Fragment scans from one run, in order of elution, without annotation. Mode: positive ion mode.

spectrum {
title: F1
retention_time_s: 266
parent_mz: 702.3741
peak_mz height
129.101 0.08
201.124 0.05
311.086 0.06
333.063 0.77
334.068 0.07
342.126 0.10
355.046 1.00
356.046 0.12
357.043 0.09
367.032 0.07
385.051 0.12
659.090 0.10
660.116 0.04
702.367 0.06
}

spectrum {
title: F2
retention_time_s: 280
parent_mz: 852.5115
peak_mz height
852.513 1.00
}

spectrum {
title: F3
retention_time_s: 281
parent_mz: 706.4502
peak_mz height
644.011 0.13
645.014 0.04
706.451 1.00
}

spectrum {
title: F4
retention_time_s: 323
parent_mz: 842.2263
peak_mz height
86.097 0.25
115.086 0.16
183.150 0.29
198.124 0.25
203.122 0.15
211.142 0.37
226.119 1.00
227.122 0.13
231.117 0.21
325.189 0.55
344.194 0.15
456.229 0.27
640.350 0.25
842.234 0.29
}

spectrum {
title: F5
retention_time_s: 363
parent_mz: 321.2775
peak_mz height
127.073 0.03
139.072 0.05
209.151 1.00
210.154 0.14
321.276 0.12
}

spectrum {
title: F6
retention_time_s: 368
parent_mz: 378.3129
peak_mz height
95.064 0.09
252.269 0.03
305.295 1.00
306.298 0.15
317.297 0.06
332.303 0.26
333.310 0.07
334.324 0.23
335.320 0.03
343.268 0.03
378.312 0.48
}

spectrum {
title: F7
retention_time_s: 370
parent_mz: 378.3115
peak_mz height
95.061 0.16
122.078 0.05
240.267 0.06
305.295 1.00
306.300 0.30
307.303 0.06
332.305 0.52
333.302 0.10
334.279 0.05
334.318 0.24
343.270 0.05
378.312 0.97
}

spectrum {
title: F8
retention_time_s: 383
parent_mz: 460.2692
peak_mz height
107.086 0.07
119.084 1.00
120.090 0.11
135.080 0.53
136.086 0.07
147.065 0.05
281.137 0.07
}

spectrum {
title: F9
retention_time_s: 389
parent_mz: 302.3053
peak_mz height
88.075 0.04
106.087 0.08
258.283 0.04
284.295 0.16
302.305 1.00
}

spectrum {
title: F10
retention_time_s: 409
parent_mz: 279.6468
peak_mz height
86.098 0.15
104.107 0.17
112.990 0.13
124.999 0.56
131.001 0.10
154.942 0.11
172.951 0.19
180.957 0.12
181.024 0.13
184.074 1.00
190.962 0.10
198.968 0.23
216.976 0.20
240.099 0.32
}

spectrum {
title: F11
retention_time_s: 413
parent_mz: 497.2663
peak_mz height
119.086 0.07
195.002 0.09
228.981 0.06
330.280 0.15
337.205 0.12
337.274 0.26
361.274 0.40
439.221 0.11
455.188 0.08
457.233 0.77
458.235 0.12
473.198 1.00
474.200 0.25
475.204 0.06
}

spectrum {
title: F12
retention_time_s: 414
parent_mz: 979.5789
peak_mz height
216.063 0.08
330.279 0.05
337.274 0.56
338.277 0.13
361.274 0.58
362.277 0.15
460.282 0.16
478.293 0.76
479.298 0.21
484.283 0.19
485.286 0.06
502.293 1.00
503.297 0.32
504.297 0.06
}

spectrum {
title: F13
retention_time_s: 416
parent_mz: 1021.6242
peak_mz height
104.107 0.07
184.074 0.11
502.329 0.04
520.340 1.00
521.343 0.25
522.346 0.05
544.339 0.04
}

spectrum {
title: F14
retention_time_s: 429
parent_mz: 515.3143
peak_mz height
86.099 0.04
104.107 0.45
146.981 0.16
184.074 0.10
240.101 0.03
313.275 0.22
314.277 0.04
415.221 0.04
459.248 1.00
460.252 0.14
478.329 0.12
485.778 0.05
499.216 0.04
515.314 0.06
}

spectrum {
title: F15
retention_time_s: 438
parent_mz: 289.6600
peak_mz height
104.107 0.59
112.992 0.23
124.999 0.21
131.004 0.17
184.073 1.00
196.927 0.16
198.967 0.19
214.940 0.67
216.979 0.27
228.981 0.16
240.098 0.21
256.004 0.91
270.968 0.28
274.018 0.24
}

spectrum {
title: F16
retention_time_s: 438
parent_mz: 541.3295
peak_mz height
86.097 0.07
104.108 0.42
146.982 0.15
184.073 0.08
240.098 0.03
339.290 0.16
340.292 0.04
475.209 0.05
485.265 1.00
486.267 0.18
504.344 0.11
505.350 0.03
511.790 0.05
541.328 0.07
}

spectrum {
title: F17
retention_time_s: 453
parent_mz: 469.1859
peak_mz height
149.023 1.00
150.028 0.10
217.086 0.37
218.091 0.06
235.099 0.13
297.039 0.04
383.113 0.40
384.119 0.12
401.122 0.03
466.533 0.14
467.542 0.05
469.183 0.08
}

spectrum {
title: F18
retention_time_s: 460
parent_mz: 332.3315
peak_mz height
91.055 0.55
92.058 0.08
123.092 0.12
137.107 0.07
149.058 0.07
240.269 1.00
241.274 0.16
332.330 0.97
}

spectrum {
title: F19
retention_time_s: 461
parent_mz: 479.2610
peak_mz height
155.009 0.02
184.075 0.02
225.112 0.02
255.156 0.02
310.310 0.10
341.304 0.46
342.307 0.04
479.262 1.00
}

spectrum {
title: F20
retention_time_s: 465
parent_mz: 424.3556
peak_mz height
136.087 0.13
182.091 0.23
183.097 0.04
346.320 0.16
347.324 0.04
392.329 1.00
393.330 0.38
394.329 0.04
406.302 0.05
}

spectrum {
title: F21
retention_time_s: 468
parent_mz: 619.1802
peak_mz height
149.024 0.16
193.050 0.10
331.954 0.09
351.965 0.07
393.972 0.16
413.978 0.09
415.973 0.20
455.984 0.17
457.978 0.06
475.996 0.21
477.989 0.34
540.006 1.00
541.011 0.08
558.016 0.35
}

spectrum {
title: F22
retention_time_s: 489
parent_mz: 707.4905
peak_mz height
133.088 0.04
184.073 0.04
291.232 0.03
707.492 1.00
}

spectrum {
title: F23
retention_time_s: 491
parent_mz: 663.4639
peak_mz height
135.082 0.02
184.073 0.03
247.203 0.02
248.206 0.02
622.029 0.06
663.463 1.00
}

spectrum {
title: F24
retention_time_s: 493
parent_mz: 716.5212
peak_mz height
282.279 0.06
306.279 1.00
307.283 0.21
308.287 0.03
313.273 0.07
577.518 0.09
578.519 0.03
}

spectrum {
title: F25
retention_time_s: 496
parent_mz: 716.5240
peak_mz height
282.277 0.04
306.278 1.00
307.282 0.26
308.286 0.03
313.273 0.07
577.518 0.14
578.522 0.02
}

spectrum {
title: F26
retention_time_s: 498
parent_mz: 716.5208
peak_mz height
282.279 0.07
306.279 1.00
307.281 0.22
308.284 0.02
313.273 0.05
577.518 0.10
578.526 0.03
}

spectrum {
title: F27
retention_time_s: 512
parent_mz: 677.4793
peak_mz height
184.073 0.04
677.482 1.00
}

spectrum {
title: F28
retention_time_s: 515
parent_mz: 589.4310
peak_mz height
587.552 0.26
589.430 1.00
}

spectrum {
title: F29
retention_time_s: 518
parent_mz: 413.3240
peak_mz height
163.021 0.02
312.286 0.05
319.200 0.03
337.207 0.13
338.208 0.03
339.216 0.06
340.228 0.02
355.211 0.02
357.231 0.04
413.324 1.00
}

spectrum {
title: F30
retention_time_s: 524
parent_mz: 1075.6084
peak_mz height
291.194 0.03
349.204 0.02
713.425 0.03
1039.638 0.06
1040.637 0.04
1071.655 0.03
1072.652 0.05
1073.685 0.03
1075.609 1.00
}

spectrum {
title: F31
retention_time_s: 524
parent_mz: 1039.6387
peak_mz height
123.080 0.01
273.180 0.01
291.198 0.03
349.190 0.02
350.200 0.01
365.228 0.01
502.331 0.01
504.338 0.01
713.428 0.03
714.434 0.02
747.492 0.01
806.568 0.02
1039.633 1.00
}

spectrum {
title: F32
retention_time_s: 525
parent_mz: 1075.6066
peak_mz height
139.113 0.02
273.183 0.03
291.192 0.06
349.202 0.02
713.418 0.04
749.398 0.05
1039.542 0.03
1039.638 0.08
1071.667 0.07
1072.663 0.10
1073.668 0.05
1075.607 1.00
}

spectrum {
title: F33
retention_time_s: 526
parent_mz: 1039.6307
peak_mz height
291.197 0.01
292.198 0.01
349.203 0.02
365.224 0.01
713.425 0.05
714.424 0.01
1039.631 1.00
}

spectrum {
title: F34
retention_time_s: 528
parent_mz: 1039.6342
peak_mz height
273.181 0.01
291.197 0.01
292.199 0.01
349.199 0.02
713.423 0.04
714.426 0.01
1039.632 1.00
}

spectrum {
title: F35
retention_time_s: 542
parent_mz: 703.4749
peak_mz height
184.075 0.04
335.221 0.15
391.247 0.04
701.487 0.05
703.477 1.00
}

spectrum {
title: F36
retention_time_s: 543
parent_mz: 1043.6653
peak_mz height
313.271 0.02
806.568 0.03
1039.627 0.02
1043.665 1.00
}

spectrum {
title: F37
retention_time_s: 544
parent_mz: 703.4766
peak_mz height
149.024 0.03
184.074 0.02
335.217 0.07
391.244 0.04
401.125 0.04
701.476 0.05
703.477 1.00
}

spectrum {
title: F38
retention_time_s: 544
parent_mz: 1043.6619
peak_mz height
313.274 0.02
337.272 0.03
806.578 0.02
1040.637 0.03
1041.655 0.02
1043.663 1.00
}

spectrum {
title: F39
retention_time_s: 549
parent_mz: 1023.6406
peak_mz height
291.196 0.01
292.199 0.01
349.200 0.02
697.429 0.03
698.423 0.01
699.450 0.01
781.555 0.01
806.569 0.01
1023.640 1.00
}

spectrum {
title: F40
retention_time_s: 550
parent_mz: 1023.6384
peak_mz height
159.114 0.01
273.185 0.01
275.199 0.01
291.196 0.02
333.202 0.01
347.224 0.01
349.199 0.02
697.425 0.03
698.433 0.01
699.444 0.01
713.423 0.02
714.428 0.01
1023.639 1.00
}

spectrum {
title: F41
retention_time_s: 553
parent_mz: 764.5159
peak_mz height
120.968 0.08
164.010 0.09
184.073 1.00
185.076 0.21
186.078 0.15
313.280 0.12
337.275 0.09
457.232 0.63
458.232 0.12
459.248 0.54
460.259 0.11
761.498 0.08
761.590 0.09
764.516 0.20
}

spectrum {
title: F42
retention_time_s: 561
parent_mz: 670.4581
peak_mz height
622.023 0.04
667.400 0.08
668.406 0.06
670.457 1.00
}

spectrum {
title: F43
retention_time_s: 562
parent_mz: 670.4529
peak_mz height
667.399 0.10
668.403 0.06
670.453 1.00
}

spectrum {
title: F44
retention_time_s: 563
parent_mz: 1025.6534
peak_mz height
291.196 0.02
349.200 0.01
699.441 0.03
700.455 0.02
713.422 0.01
806.578 0.01
1025.654 1.00
}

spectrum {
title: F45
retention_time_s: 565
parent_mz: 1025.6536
peak_mz height
273.186 0.01
291.195 0.01
295.220 0.01
349.197 0.02
699.445 0.03
700.446 0.02
713.419 0.01
807.577 0.01
1023.641 0.01
1025.653 1.00
}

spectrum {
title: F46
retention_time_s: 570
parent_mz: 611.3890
peak_mz height
261.129 0.09
588.386 0.08
588.881 0.05
611.389 1.00
}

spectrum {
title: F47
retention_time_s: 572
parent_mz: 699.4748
peak_mz height
306.275 0.05
307.283 0.05
311.297 0.03
599.507 0.04
600.497 0.04
699.473 1.00
}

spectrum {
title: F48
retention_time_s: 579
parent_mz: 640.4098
peak_mz height
617.406 0.09
618.422 0.08
640.409 1.00
}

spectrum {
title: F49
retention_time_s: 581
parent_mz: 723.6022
peak_mz height
184.075 0.05
306.278 0.10
308.294 0.07
578.517 0.03
579.532 0.09
580.537 0.03
723.603 1.00
}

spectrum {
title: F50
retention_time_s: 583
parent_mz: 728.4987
peak_mz height
175.147 0.04
184.075 0.08
306.279 0.04
313.276 0.23
314.292 0.04
337.275 0.19
338.280 0.04
725.606 0.06
728.498 1.00
}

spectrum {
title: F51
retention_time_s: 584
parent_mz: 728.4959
peak_mz height
117.093 0.03
155.009 0.03
184.071 0.10
313.274 0.12
314.280 0.04
337.274 0.12
338.277 0.05
389.246 0.03
645.617 0.03
711.496 0.03
728.498 1.00
}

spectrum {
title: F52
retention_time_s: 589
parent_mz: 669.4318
peak_mz height
622.025 0.04
646.427 0.07
667.403 0.12
669.428 1.00
}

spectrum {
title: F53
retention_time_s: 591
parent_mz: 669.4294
peak_mz height
575.496 0.03
646.424 0.06
646.920 0.06
667.403 0.12
669.432 1.00
}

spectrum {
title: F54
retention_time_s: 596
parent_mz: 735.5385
peak_mz height
108.085 0.12
117.090 0.08
137.107 0.08
175.129 0.07
184.073 0.32
233.177 0.07
306.280 0.44
313.277 0.13
337.277 0.06
433.231 1.00
434.231 0.10
457.237 0.12
474.384 0.07
733.539 0.16
}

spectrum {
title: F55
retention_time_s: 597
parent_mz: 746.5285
peak_mz height
184.073 0.59
306.279 0.40
307.282 0.29
308.295 0.43
309.300 0.25
313.274 0.30
314.277 0.09
337.275 0.41
389.248 0.10
447.292 0.09
602.523 0.10
603.536 1.00
604.538 0.45
605.545 0.09
}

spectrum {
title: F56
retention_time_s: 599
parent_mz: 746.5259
peak_mz height
184.074 0.50
306.279 0.38
307.281 0.29
308.295 0.42
309.298 0.27
313.275 0.28
337.274 0.31
338.274 0.08
389.252 0.10
505.336 0.10
602.524 0.10
603.535 1.00
604.537 0.44
605.544 0.12
}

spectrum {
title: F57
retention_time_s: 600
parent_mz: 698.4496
peak_mz height
306.280 0.06
575.506 0.02
599.511 0.04
601.482 0.02
601.523 0.03
675.447 0.07
675.952 0.06
676.452 0.03
698.451 1.00
}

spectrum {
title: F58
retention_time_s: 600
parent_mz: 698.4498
peak_mz height
263.235 0.02
306.281 0.09
598.487 0.02
601.516 0.03
675.449 0.11
675.945 0.06
676.466 0.02
696.465 0.02
698.450 1.00
}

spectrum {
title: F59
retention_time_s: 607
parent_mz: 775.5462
peak_mz height
117.091 0.16
157.108 0.08
184.073 1.00
186.125 0.14
337.274 0.24
338.274 0.10
339.293 0.16
389.252 0.12
447.292 0.12
505.337 0.10
563.379 0.18
597.484 0.09
621.423 0.12
679.459 0.14
}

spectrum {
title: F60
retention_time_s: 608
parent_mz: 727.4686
peak_mz height
184.078 0.03
306.282 0.05
313.273 0.13
337.272 0.13
338.274 0.03
704.453 0.04
704.953 0.03
711.493 0.06
727.470 1.00
}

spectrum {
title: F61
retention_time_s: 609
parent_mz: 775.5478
peak_mz height
115.074 0.16
117.092 0.25
175.133 0.15
184.074 1.00
186.125 0.17
337.273 0.23
339.287 0.17
389.254 0.22
447.292 0.19
505.331 0.20
563.374 0.16
621.423 0.14
679.455 0.13
737.475 0.12
}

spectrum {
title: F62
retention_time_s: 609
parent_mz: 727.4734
peak_mz height
87.044 0.02
306.287 0.03
308.294 0.02
313.273 0.07
337.272 0.06
417.250 0.02
704.478 0.05
704.961 0.03
711.493 0.03
725.423 0.02
727.472 1.00
}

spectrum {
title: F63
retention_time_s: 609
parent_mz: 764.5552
peak_mz height
108.085 0.21
115.075 0.12
117.093 0.16
166.128 0.10
175.132 0.13
184.074 1.00
313.276 0.11
337.274 0.20
433.229 0.09
457.233 0.96
458.237 0.24
459.248 0.38
460.256 0.13
761.537 0.11
}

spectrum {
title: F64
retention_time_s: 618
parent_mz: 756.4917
peak_mz height
184.073 1.00
185.076 0.02
733.494 0.03
733.991 0.03
756.492 0.46
}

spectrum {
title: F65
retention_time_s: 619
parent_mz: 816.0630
peak_mz height
184.074 0.16
185.075 0.03
447.290 0.02
814.544 0.09
816.062 1.00
}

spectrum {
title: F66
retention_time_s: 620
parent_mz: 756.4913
peak_mz height
184.074 1.00
185.076 0.05
337.272 0.02
733.490 0.02
756.491 0.60
}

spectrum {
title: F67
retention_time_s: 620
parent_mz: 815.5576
peak_mz height
175.137 0.01
184.073 0.12
186.121 0.01
389.254 0.01
447.298 0.01
533.421 0.01
621.421 0.02
795.544 0.02
815.561 1.00
}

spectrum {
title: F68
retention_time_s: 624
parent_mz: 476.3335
peak_mz height
251.045 1.00
253.047 0.53
256.304 0.52
473.337 0.51
474.345 0.38
}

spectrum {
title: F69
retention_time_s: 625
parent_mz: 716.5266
peak_mz height
115.966 0.02
282.279 0.07
306.279 1.00
307.282 0.29
308.289 0.03
313.273 0.09
575.505 0.06
576.508 0.02
577.519 0.15
578.521 0.04
}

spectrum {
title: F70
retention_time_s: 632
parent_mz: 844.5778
peak_mz height
117.093 0.02
157.110 0.01
233.174 0.02
447.284 0.01
505.337 0.02
621.415 0.01
622.430 0.01
677.445 0.01
679.465 0.01
680.456 0.01
737.497 0.01
844.581 1.00
}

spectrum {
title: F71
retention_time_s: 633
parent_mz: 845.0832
peak_mz height
99.081 0.01
117.090 0.01
184.077 0.01
186.130 0.01
389.252 0.01
447.300 0.02
503.313 0.02
505.337 0.01
563.380 0.02
621.421 0.02
679.466 0.02
737.499 0.01
843.568 0.10
845.084 1.00
}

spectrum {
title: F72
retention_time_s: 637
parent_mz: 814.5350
peak_mz height
87.042 0.01
157.123 0.01
184.074 0.06
200.121 0.02
341.196 0.02
359.203 0.02
475.284 0.02
533.325 0.02
649.421 0.02
707.466 0.02
765.500 0.02
791.527 0.02
792.038 0.01
814.533 1.00
}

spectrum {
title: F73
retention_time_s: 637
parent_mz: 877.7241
peak_mz height
109.103 0.03
287.242 0.03
337.273 0.07
475.377 0.04
541.463 0.06
595.484 0.03
597.491 0.20
598.491 0.13
599.506 0.06
611.504 0.04
765.601 0.03
874.117 0.04
875.683 0.04
877.727 1.00
}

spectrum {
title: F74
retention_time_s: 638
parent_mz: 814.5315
peak_mz height
184.074 0.04
359.201 0.02
475.295 0.01
533.335 0.02
534.328 0.01
591.374 0.02
649.417 0.02
707.462 0.01
708.467 0.01
791.533 0.02
792.025 0.03
792.538 0.02
812.044 0.01
814.535 1.00
}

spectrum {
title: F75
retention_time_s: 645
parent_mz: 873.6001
peak_mz height
117.091 0.02
219.213 0.02
337.277 0.02
447.292 0.02
487.379 0.02
523.461 0.02
597.485 0.10
598.489 0.04
599.499 0.02
615.502 0.02
679.458 0.03
853.580 0.02
859.725 0.02
873.601 1.00
}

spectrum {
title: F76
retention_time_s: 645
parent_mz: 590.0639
peak_mz height
587.541 0.11
590.065 1.00
}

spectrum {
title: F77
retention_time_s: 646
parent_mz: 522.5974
peak_mz height
381.321 0.05
522.597 1.00
}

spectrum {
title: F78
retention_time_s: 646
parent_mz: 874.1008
peak_mz height
186.125 0.02
261.219 0.03
263.238 0.02
505.332 0.02
541.452 0.02
563.375 0.03
597.483 0.10
598.490 0.04
599.504 0.02
615.491 0.02
795.541 0.02
843.560 0.02
872.593 0.11
874.102 1.00
}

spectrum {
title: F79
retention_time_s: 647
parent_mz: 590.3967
peak_mz height
310.308 0.05
365.105 0.04
371.246 0.03
587.545 0.10
588.550 0.08
590.400 1.00
}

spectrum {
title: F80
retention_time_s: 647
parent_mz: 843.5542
peak_mz height
87.046 0.02
417.240 0.01
475.285 0.02
533.331 0.01
591.377 0.01
649.415 0.02
707.455 0.02
766.513 0.01
820.557 0.02
821.049 0.01
821.547 0.01
823.539 0.02
841.080 0.01
843.554 1.00
}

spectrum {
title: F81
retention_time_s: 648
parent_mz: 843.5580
peak_mz height
87.046 0.02
157.121 0.01
417.220 0.01
417.247 0.02
475.288 0.02
533.323 0.02
591.375 0.02
649.415 0.01
765.486 0.01
820.534 0.01
821.058 0.01
823.532 0.01
841.570 0.01
843.555 1.00
}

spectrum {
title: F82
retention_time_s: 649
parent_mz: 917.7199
peak_mz height
319.229 0.05
597.491 0.05
598.487 0.02
599.499 0.05
617.514 0.04
621.486 0.02
635.466 0.03
637.478 0.07
843.547 0.04
844.052 0.02
877.722 0.05
878.734 0.04
915.706 0.26
917.719 1.00
}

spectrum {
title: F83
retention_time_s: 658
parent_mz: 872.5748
peak_mz height
87.045 0.02
157.121 0.02
417.247 0.03
475.288 0.03
533.330 0.03
591.370 0.02
597.489 0.05
649.412 0.03
707.457 0.03
823.530 0.02
849.551 0.01
870.098 0.02
870.604 0.02
872.575 1.00
}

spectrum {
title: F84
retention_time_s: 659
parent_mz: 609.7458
peak_mz height
308.299 0.02
310.310 0.03
380.240 0.02
389.259 0.02
447.293 0.03
563.369 0.02
607.531 0.02
609.747 1.00
}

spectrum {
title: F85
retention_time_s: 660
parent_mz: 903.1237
peak_mz height
117.092 0.02
175.135 0.02
186.124 0.03
215.146 0.02
389.246 0.03
447.296 0.03
505.336 0.02
563.380 0.02
621.425 0.02
679.459 0.02
737.511 0.03
900.625 0.02
901.610 0.10
903.121 1.00
}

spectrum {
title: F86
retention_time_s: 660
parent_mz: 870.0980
peak_mz height
87.042 0.67
417.243 0.81
475.284 0.57
533.323 0.87
571.478 0.54
591.382 0.56
649.411 0.63
707.446 1.00
849.562 0.94
870.105 0.55
}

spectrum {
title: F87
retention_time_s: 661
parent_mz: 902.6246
peak_mz height
117.091 0.02
157.103 0.02
186.124 0.04
233.174 0.01
389.250 0.02
563.384 0.02
621.418 0.03
679.465 0.02
737.496 0.03
738.502 0.02
795.547 0.01
873.555 0.01
899.711 0.02
902.621 1.00
}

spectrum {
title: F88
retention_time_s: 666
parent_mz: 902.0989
peak_mz height
417.249 0.02
447.292 0.02
475.295 0.02
533.326 0.03
591.373 0.04
649.411 0.02
650.424 0.02
707.453 0.03
765.502 0.02
899.619 0.03
900.136 0.02
902.097 1.00
}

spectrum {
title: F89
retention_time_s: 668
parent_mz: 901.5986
peak_mz height
87.045 0.01
157.119 0.01
200.121 0.01
417.248 0.02
475.286 0.03
533.330 0.03
591.369 0.02
592.377 0.01
649.409 0.03
707.453 0.03
765.499 0.01
899.120 0.02
899.619 0.03
901.596 1.00
}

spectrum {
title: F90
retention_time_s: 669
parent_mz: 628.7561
peak_mz height
513.251 0.05
514.266 0.05
621.425 0.03
628.760 1.00
}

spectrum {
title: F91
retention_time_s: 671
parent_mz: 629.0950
peak_mz height
457.187 0.02
629.094 1.00
}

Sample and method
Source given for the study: food metagenome
Instrument: maXis
Sample: extract: ethanol-water (19:1); setting: solid material, frozen; method: C18 reverse phase UHPLC, ESI positive, Bruker maXis impact HD; material: Ham_smoked_or_cured_canned_NS_as_to_fat_eaten
Title: GFOP - Food - Beverage - Data set 1
Tags: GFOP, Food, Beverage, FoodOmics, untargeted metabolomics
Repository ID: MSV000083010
